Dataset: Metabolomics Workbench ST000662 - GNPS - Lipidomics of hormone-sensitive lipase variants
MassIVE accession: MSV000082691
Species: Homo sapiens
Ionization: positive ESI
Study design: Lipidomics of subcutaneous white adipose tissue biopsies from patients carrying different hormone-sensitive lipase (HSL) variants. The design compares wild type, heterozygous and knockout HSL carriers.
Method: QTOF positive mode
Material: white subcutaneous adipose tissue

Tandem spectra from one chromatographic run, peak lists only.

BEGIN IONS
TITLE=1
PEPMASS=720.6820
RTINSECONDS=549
702.6071 63
579.5335 53
576.5094 42
550.4870 28
548.4745 43
520.5096 77
520.4456 93
519.4426 31
509.4529 19
492.4134 50
491.4108 20
481.4249 47
453.3935 27
440.3816 100
439.3790 94
438.3671 32
437.3623 18
425.3628 23
END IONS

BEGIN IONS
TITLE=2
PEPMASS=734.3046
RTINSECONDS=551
616.1758 34
601.5191 18
551.5033 100
547.4744 18
545.4631 17
534.5241 49
519.4415 14
517.4261 37
506.4895 17
495.4452 36
489.4002 20
467.4128 14
463.4548 44
461.3623 29
439.3799 19
437.3658 26
435.3469 20
184.0736 17
END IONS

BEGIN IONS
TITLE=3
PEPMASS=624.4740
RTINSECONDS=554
624.4822 100
603.5248 2
533.4225 14
430.3810 1
429.3644 1
428.3636 2
337.2740 1
267.1254 1
196.1127 37
195.0352 1
165.0950 1
91.0560 2
END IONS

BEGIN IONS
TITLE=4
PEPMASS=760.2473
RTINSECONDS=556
758.3126 15
743.6227 12
577.5204 100
575.5025 18
534.5242 15
532.5098 17
523.4731 14
522.4908 11
521.4584 19
506.4944 27
487.3814 34
465.3943 12
463.3824 15
461.3607 14
439.3802 12
268.2663 16
250.2537 13
184.0751 71
END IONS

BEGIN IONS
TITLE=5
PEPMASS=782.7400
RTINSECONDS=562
765.6586 4
551.5025 49
523.4716 100
509.4199 3
502.4973 6
500.4842 3
495.4391 15
264.2684 10
262.2529 5
END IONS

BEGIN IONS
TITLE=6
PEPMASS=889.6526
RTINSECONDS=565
872.7417 100
854.7322 26
618.5169 7
616.5021 89
615.4982 40
604.5394 8
598.4914 7
592.5018 19
591.4989 12
590.4866 49
589.4833 27
588.4714 6
578.5226 48
577.5195 27
576.5071 39
575.5038 20
278.2214 6
277.2173 12
END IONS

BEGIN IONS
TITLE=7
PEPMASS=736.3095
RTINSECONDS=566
603.5327 13
577.5161 7
575.5001 27
551.5059 7
549.4886 19
547.4717 34
523.4760 6
521.4578 17
519.4413 100
495.4415 8
493.4268 14
491.4123 40
465.3941 21
463.4532 27
463.3782 35
445.4395 10
439.3799 79
437.3643 30
END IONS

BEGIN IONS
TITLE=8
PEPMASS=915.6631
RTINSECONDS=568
915.6587 5
898.7581 100
880.7469 19
642.5178 5
618.5165 30
617.5131 15
616.5017 72
615.4980 36
614.4863 22
613.4819 11
604.5381 35
603.5336 18
602.5225 29
601.5192 15
600.5077 6
598.4912 5
277.2169 9
195.0366 11
END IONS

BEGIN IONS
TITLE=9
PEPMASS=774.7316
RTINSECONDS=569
774.7261 100
769.6301 23
756.6569 20
602.5234 12
574.4907 26
573.4844 7
548.4751 6
546.5229 12
546.4603 9
538.5187 9
536.5031 19
520.5089 92
520.4481 6
519.4433 5
518.4936 17
494.4288 8
300.2905 6
282.2800 5
END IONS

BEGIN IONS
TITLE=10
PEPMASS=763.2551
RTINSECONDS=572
577.5115 26
575.4985 47
547.4694 26
535.5297 84
534.5245 43
525.5056 47
524.5007 60
521.5102 100
520.5092 89
507.4962 43
506.4944 37
491.4066 47
490.3959 43
489.3927 26
467.4050 58
466.3925 55
465.3905 46
184.0742 33
END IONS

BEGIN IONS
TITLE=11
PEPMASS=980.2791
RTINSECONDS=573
980.2752 100
963.2520 2
922.7502 1
822.6628 2
725.1666 1
651.1396 1
503.1071 11
489.0490 1
429.0887 13
415.0331 2
369.1236 1
355.0697 10
341.0193 5
295.1037 2
281.0517 10
221.0844 4
207.0336 1
147.0675 1
END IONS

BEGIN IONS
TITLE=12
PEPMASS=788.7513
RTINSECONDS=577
788.7487 100
589.5184 6
577.5184 4
575.5027 8
561.4885 12
547.4752 5
535.4737 4
534.5240 7
533.4560 6
522.5267 9
519.4414 13
507.4407 5
506.4950 7
505.4271 7
493.4266 7
491.4117 11
481.4269 13
479.4116 6
END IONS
